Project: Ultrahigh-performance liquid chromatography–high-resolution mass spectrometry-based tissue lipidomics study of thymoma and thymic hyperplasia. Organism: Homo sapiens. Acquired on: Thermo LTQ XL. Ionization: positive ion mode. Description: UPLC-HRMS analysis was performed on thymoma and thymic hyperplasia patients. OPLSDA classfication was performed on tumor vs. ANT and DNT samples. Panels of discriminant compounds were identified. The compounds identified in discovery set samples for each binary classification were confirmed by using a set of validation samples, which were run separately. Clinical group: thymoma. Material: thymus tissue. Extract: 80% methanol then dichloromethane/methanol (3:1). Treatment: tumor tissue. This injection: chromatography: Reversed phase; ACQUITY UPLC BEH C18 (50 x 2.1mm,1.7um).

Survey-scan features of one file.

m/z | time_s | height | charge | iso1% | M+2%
972.731 | 859 | 5.8e4 | 1 | 66 | 23
813.634 | 859 | 5.8e4 | 1 | 46 | 25
813.583 | 859 | 3.7e4 | 1 | 41 | 11
813.778 | 859 | 3.2e4 | 1 | 44 | 20
825.658 | 859 | 3.1e4 | - | - | -
203.424 | 859 | 2.6e4 | 2 | 19 | -
813.531 | 859 | 2.0e4 | 3 | 100 | -
814.797 | 859 | 1.9e4 | 1 | 34 | -
198.688 | 859 | 1.4e4 | - | - | -
813.435 | 859 | 1.2e4 | 2 | 129 | -
203.674 | 859 | 1.2e4 | - | - | -
813.420 | 859 | 1.2e4 | 2 | 89 | -
813.875 | 859 | 1.2e4 | 1 | 79 | -
817.707 | 859 | 1.1e4 | - | - | -
813.338 | 859 | 9.4e3 | - | - | -
813.286 | 859 | 8.6e3 | - | - | -
813.392 | 859 | 8.3e3 | 2 | 152 | -
813.628 | 860 | 3.9e4 | 1 | 69 | 21
892.674 | 860 | 2.9e4 | 1 | 40 | 21
273.493 | 860 | 1.2e4 | - | - | -
814.894 | 860 | 1.1e4 | - | - | -
814.859 | 860 | 9.1e3 | 2 | 58 | -
794.735 | 860 | 8.4e3 | - | - | -
787.770 | 860 | 8.2e3 | - | - | -
842.660 | 861 | 1.0e5 | 1 | 43 | 12
531.523 | 861 | 5.4e4 | 1 | 31 | -
495.523 | 861 | 1.5e4 | 1 | 27 | -
812.653 | 861 | 1.2e4 | 2 | 120 | -
198.690 | 861 | 9.5e3 | - | - | -
826.674 | 862 | 2.8e4 | 1 | 53 | 15
196.920 | 862 | 1.1e4 | - | - | -
594.580 | 863 | 4.0e4 | 1 | 34 | -
647.456 | 863 | 3.7e4 | 1 | 39 | -
557.538 | 863 | 2.1e4 | 1 | 45 | -
809.649 | 863 | 1.8e4 | 1 | 45 | -
196.806 | 863 | 1.5e4 | - | - | -
583.612 | 863 | 1.5e4 | - | - | -
688.586 | 863 | 1.0e4 | - | - | -
628.549 | 864 | 2.0e4 | 1 | 32 | -
787.745 | 864 | 1.5e4 | 1 | 51 | -
799.667 | 864 | 1.1e4 | - | - | -
866.658 | 864 | 1.1e4 | 1 | 54 | -
787.565 | 864 | 8.0e3 | - | - | -
857.628 | 865 | 2.3e4 | 1 | 56 | -
656.580 | 865 | 2.0e4 | 1 | 39 | -
628.601 | 865 | 1.7e4 | 1 | 39 | -
946.715 | 865 | 1.3e4 | 1 | 91 | -
832.601 | 865 | 1.0e4 | 1 | 44 | -
787.583 | 865 | 9.6e3 | 1 | 67 | -
639.637 | 865 | 9.5e3 | - | - | -
198.684 | 865 | 9.2e3 | - | - | -
821.803 | 865 | 1.5e4 | 1 | 55 | -
196.807 | 865 | 1.5e4 | - | - | -
654.565 | 866 | 1.0e5 | 1 | 28 | 5
666.656 | 866 | 1.3e4 | - | - | -
814.652 | 866 | 1.1e4 | - | - | -
564.569 | 866 | 7.7e3 | - | - | -
692.617 | 867 | 9.2e4 | 1 | 31 | 8
868.676 | 867 | 2.2e4 | 1 | 55 | -
696.590 | 867 | 1.8e4 | 1 | 49 | -
196.803 | 867 | 1.5e4 | - | - | -
800.658 | 867 | 1.3e4 | 1 | 41 | -
724.622 | 868 | 7.3e4 | 1 | 41 | -
595.612 | 868 | 2.9e4 | 1 | 38 | -
1008.017 | 868 | 2.7e4 | 1 | 71 | 29
924.741 | 868 | 1.9e4 | 1 | 70 | 33
752.638 | 868 | 1.5e4 | 1 | 46 | -
896.709 | 868 | 1.1e4 | 1 | 88 | -
771.635 | 868 | 8.7e3 | 1 | 52 | -
547.554 | 869 | 3.8e4 | 1 | 33 | -
1034.031 | 869 | 8.9e3 | 1 | 83 | -
266.284 | 870 | 1.0e5 | 1 | 12 | -
786.693 | 870 | 8.9e3 | - | - | -
780.669 | 871 | 3.3e4 | 1 | 46 | -
698.253 | 871 | 2.5e4 | 1 | 56 | 39
751.763 | 871 | 1.5e4 | 1 | 66 | -
550.564 | 871 | 1.3e4 | 1 | 39 | -
531.531 | 872 | 8.5e4 | - | - | -
778.654 | 872 | 1.7e4 | 1 | 60 | -
637.648 | 872 | 1.0e4 | - | - | -
800.615 | 873 | 7.5e4 | 1 | 43 | 11
902.696 | 873 | 2.4e4 | 1 | 55 | 15
504.492 | 873 | 9.1e3 | - | - | -
806.685 | 874 | 3.0e4 | 1 | 47 | -
639.649 | 874 | 2.5e4 | 1 | 36 | -
642.589 | 874 | 1.1e4 | 1 | 39 | -
832.659 | 874 | 9.6e3 | - | - | -
726.638 | 875 | 9.2e4 | 1 | 34 | 10
691.681 | 875 | 3.8e4 | 1 | 42 | -
829.704 | 875 | 3.1e4 | 1 | 21 | -
824.613 | 875 | 3.0e4 | 1 | 54 | -
594.591 | 875 | 2.4e4 | 1 | 42 | -
855.735 | 875 | 2.1e4 | 1 | 62 | -
952.814 | 875 | 2.1e4 | 1 | 52 | 20
698.606 | 875 | 2.1e4 | 1 | 42 | -
544.455 | 875 | 1.3e4 | 1 | 41 | -
925.786 | 875 | 1.2e4 | 1 | 30 | -
954.771 | 875 | 1.0e4 | 1 | 95 | -
551.549 | 876 | 4.3e4 | 1 | 28 | -
734.627 | 876 | 3.8e4 | 1 | 53 | -
556.543 | 876 | 1.5e4 | 1 | 32 | -
740.637 | 876 | 1.2e4 | - | - | -
876.680 | 876 | 1.1e4 | 1 | 59 | -
506.527 | 877 | 5.7e4 | 1 | 26 | -
583.612 | 877 | 2.6e4 | 1 | 33 | -
577.564 | 877 | 1.3e4 | - | - | -
638.652 | 877 | 1.0e4 | - | - | -
523.553 | 877 | 1.0e4 | 1 | 25 | -
660.638 | 878 | 1.8e4 | - | - | -
706.595 | 878 | 1.8e4 | 1 | 64 | -
522.595 | 878 | 1.6e4 | - | - | -
966.794 | 878 | 1.1e4 | - | - | -
690.602 | 879 | 7.9e4 | 1 | 33 | 8
661.657 | 879 | 1.2e4 | 1 | 48 | -
832.698 | 879 | 1.1e4 | - | - | -
894.692 | 879 | 9.6e3 | 1 | 49 | -
826.629 | 879 | 8.7e3 | 1 | 39 | -
718.632 | 880 | 3.5e4 | 1 | 46 | -
854.741 | 880 | 1.2e4 | 1 | 75 | -
549.570 | 881 | 9.3e4 | 1 | 25 | 4
803.794 | 881 | 3.6e4 | 1 | 56 | 17
872.634 | 881 | 2.6e4 | 1 | 56 | -
792.670 | 882 | 8.7e4 | 1 | 43 | 6
789.683 | 882 | 6.5e4 | 1 | 49 | 8
924.783 | 882 | 2.0e4 | - | - | -
836.233 | 882 | 2.0e4 | 1 | 34 | -
861.270 | 882 | 1.8e4 | 1 | 63 | 35
648.627 | 882 | 1.4e4 | 1 | 44 | -
880.757 | 882 | 1.1e4 | - | - | -
572.487 | 882 | 1.1e4 | - | - | -
964.776 | 882 | 9.6e3 | - | - | -
784.642 | 882 | 8.7e3 | - | - | -
860.269 | 883 | 1.9e4 | - | - | -
666.637 | 883 | 9.7e3 | 1 | 47 | -
950.799 | 884 | 3.4e4 | 1 | 61 | -
978.830 | 884 | 1.7e4 | 1 | 65 | 26
196.807 | 884 | 1.2e4 | - | - | -
852.726 | 884 | 8.9e3 | - | - | -
577.601 | 884 | 7.8e3 | - | - | -
679.669 | 885 | 1.8e4 | - | - | -
558.559 | 885 | 1.1e4 | - | - | -
138.054 | 885 | 8.2e3 | - | - | -
965.779 | 885 | 7.9e3 | - | - | -
830.660 | 885 | 7.8e3 | 1 | 74 | -
871.645 | 886 | 1.5e4 | - | - | -
550.626 | 886 | 1.4e4 | 1 | 38 | -
833.705 | 886 | 9.1e3 | - | - | -
608.596 | 887 | 1.2e4 | 1 | 48 | -
823.663 | 887 | 1.1e4 | - | - | -
818.684 | 887 | 1.0e4 | - | - | -
664.622 | 888 | 1.7e4 | 1 | 42 | -
846.714 | 888 | 1.5e4 | 1 | 44 | -
696.590 | 888 | 9.6e3 | 1 | 63 | -
634.612 | 889 | 7.7e4 | 1 | 26 | 6
948.784 | 889 | 4.1e4 | - | - | -
828.683 | 889 | 4.0e4 | 1 | 49 | -
776.651 | 889 | 2.4e4 | 1 | 38 | -
724.621 | 889 | 1.8e4 | 1 | 60 | -
667.506 | 889 | 1.4e4 | 1 | 50 | -
696.611 | 889 | 1.0e4 | 1 | 50 | -
852.682 | 890 | 6.6e4 | 1 | 49 | -
904.713 | 890 | 1.5e4 | 1 | 67 | -
535.554 | 890 | 1.0e4 | 1 | 43 | -
579.531 | 890 | 9.7e3 | - | - | -
599.579 | 890 | 7.9e3 | - | - | -
518.528 | 891 | 7.3e4 | 1 | 22 | -
623.643 | 891 | 3.3e4 | 1 | 35 | -
619.525 | 891 | 2.2e4 | 1 | 27 | -
254.284 | 891 | 1.9e4 | 1 | 18 | -
680.478 | 892 | 3.1e4 | 1 | 36 | -
111.091 | 893 | 3.9e4 | - | - | -
949.786 | 893 | 2.6e4 | - | - | -
878.742 | 893 | 2.4e4 | 1 | 61 | -
920.752 | 893 | 1.8e4 | 1 | 71 | -
850.710 | 893 | 1.1e4 | 1 | 70 | -
808.700 | 893 | 1.1e4 | 1 | 62 | -
972.782 | 893 | 9.8e3 | - | - | -
791.793 | 893 | 9.5e3 | 1 | 49 | -
824.694 | 893 | 8.4e3 | 1 | 64 | -
904.758 | 894 | 8.2e4 | 1 | 51 | -
708.510 | 894 | 6.2e4 | 1 | 36 | -
854.698 | 894 | 5.4e4 | 1 | 49 | 14
876.726 | 894 | 2.4e4 | 1 | 55 | -
598.575 | 894 | 2.1e4 | - | - | -
834.715 | 894 | 1.6e4 | 1 | 45 | -
947.771 | 894 | 1.1e4 | - | - | -
677.690 | 895 | 4.4e4 | 1 | 40 | -
666.601 | 895 | 3.4e4 | 1 | 35 | -
974.798 | 895 | 2.4e4 | 1 | 84 | -
788.615 | 895 | 1.4e4 | 1 | 37 | -
694.632 | 895 | 1.3e4 | 1 | 44 | -
250.956 | 896 | 4.0e4 | - | - | -
732.611 | 896 | 1.2e4 | 1 | 39 | -
760.642 | 896 | 1.1e4 | 1 | 63 | -
902.742 | 897 | 5.4e4 | 1 | 46 | -
798.679 | 897 | 2.8e4 | 1 | 42 | 12
946.767 | 897 | 1.8e4 | - | - | -
580.601 | 897 | 9.8e3 | - | - | -
932.789 | 898 | 1.0e5 | 1 | 48 | -
651.674 | 898 | 3.8e4 | 1 | 37 | -
